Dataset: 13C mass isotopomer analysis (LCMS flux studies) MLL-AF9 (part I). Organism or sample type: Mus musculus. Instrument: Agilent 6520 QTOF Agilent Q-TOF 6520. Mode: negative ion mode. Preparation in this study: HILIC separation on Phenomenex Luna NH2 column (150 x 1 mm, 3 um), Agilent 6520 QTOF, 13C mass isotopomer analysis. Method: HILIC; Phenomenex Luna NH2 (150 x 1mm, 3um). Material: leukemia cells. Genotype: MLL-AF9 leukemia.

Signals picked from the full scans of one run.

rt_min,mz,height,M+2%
27.60,810.528,2.7e4,-
27.61,653.094,5.1e4,67
27.61,455.059,1.5e4,57
27.61,619.433,7.3e3,-
27.65,645.448,1.4e4,-
27.66,836.543,5.8e3,-
27.70,469.111,1.5e4,55
27.71,433.135,8.0e3,22
27.75,667.146,2.0e4,64
27.76,399.051,7.1e3,-
27.83,515.150,2.0e5,49
27.85,479.173,3.6e4,21
27.88,671.464,8.0e3,-
27.90,713.186,1.4e5,61
27.90,659.198,2.5e4,30
27.90,465.128,1.8e4,20
27.93,714.506,7.5e3,-
27.95,786.529,1.3e5,13
27.98,727.113,1.1e4,76
28.06,741.169,7.1e3,54
28.06,833.120,6.5e3,79
28.08,465.132,1.0e4,-
28.08,719.173,6.4e3,-
28.10,776.152,3.1e4,-
28.10,737.178,6.6e3,-
28.10,543.135,6.1e3,57
28.11,773.153,9.7e4,66
28.11,577.123,3.0e4,47
28.15,777.151,1.5e4,-
28.16,575.116,4.2e4,-
28.26,787.204,1.6e4,73
28.30,589.169,4.5e4,58
28.31,553.193,7.8e3,29
28.33,593.158,5.6e3,-
28.36,733.216,5.5e3,45
28.45,599.231,7.4e4,22
28.45,740.522,7.1e3,-
28.46,635.208,6.2e5,54
28.48,602.232,5.4e3,-
28.56,847.171,1.4e4,-
28.61,812.544,1.8e4,-
28.61,391.287,1.2e4,-
28.63,849.171,1.1e4,34
28.66,367.243,5.4e4,39
28.66,647.464,3.9e4,11
28.66,673.481,3.6e4,-
28.68,649.136,6.3e3,-
28.80,722.512,4.0e4,-
28.81,663.189,1.1e4,-
28.81,665.186,6.7e3,-
28.85,695.175,1.6e5,59
28.86,664.190,6.3e3,-
28.86,749.529,6.2e3,-
28.86,719.217,5.5e3,-
28.88,672.486,7.8e3,-
28.89,907.262,2.0e4,-
28.89,443.238,1.3e4,50
28.89,744.553,6.8e3,-
28.91,723.512,2.2e4,-
28.93,748.527,1.2e4,-
28.95,909.260,1.5e4,29
29.01,709.226,2.3e4,63
29.01,417.321,5.7e3,-
29.03,395.274,6.3e3,-
29.06,393.276,1.6e4,-
29.08,837.549,1.6e4,-
29.13,853.274,9.3e3,45
29.16,838.556,1.4e4,18
29.16,675.494,1.2e4,-
29.21,465.135,7.2e3,-
29.24,969.229,1.6e4,32
29.28,865.572,2.3e4,-
29.29,967.229,1.9e4,-
29.33,863.566,1.2e5,-
29.33,1027.196,6.0e3,-
29.33,769.193,5.8e3,89
29.39,465.126,7.6e3,-
29.44,797.549,6.5e3,-
29.46,574.495,1.0e4,-
29.66,890.584,9.9e3,-
29.73,389.308,2.1e4,-
29.73,889.581,1.8e4,-
29.73,365.263,8.7e3,-
29.74,465.133,6.6e3,-
29.81,796.547,1.5e4,-
29.81,795.550,1.5e4,-
29.86,793.307,7.6e3,-
29.88,829.284,6.3e4,68
29.88,794.547,3.1e4,-
30.01,788.544,8.3e4,-
30.08,465.137,6.7e3,-
30.21,465.129,6.5e3,-
30.51,890.254,7.5e3,-
30.58,891.251,7.9e3,-
30.59,889.251,1.0e4,-
30.76,699.506,2.0e4,-
30.81,698.511,3.0e4,-
30.81,700.511,7.8e3,-
30.83,465.138,6.5e3,-
31.09,725.523,7.5e3,-
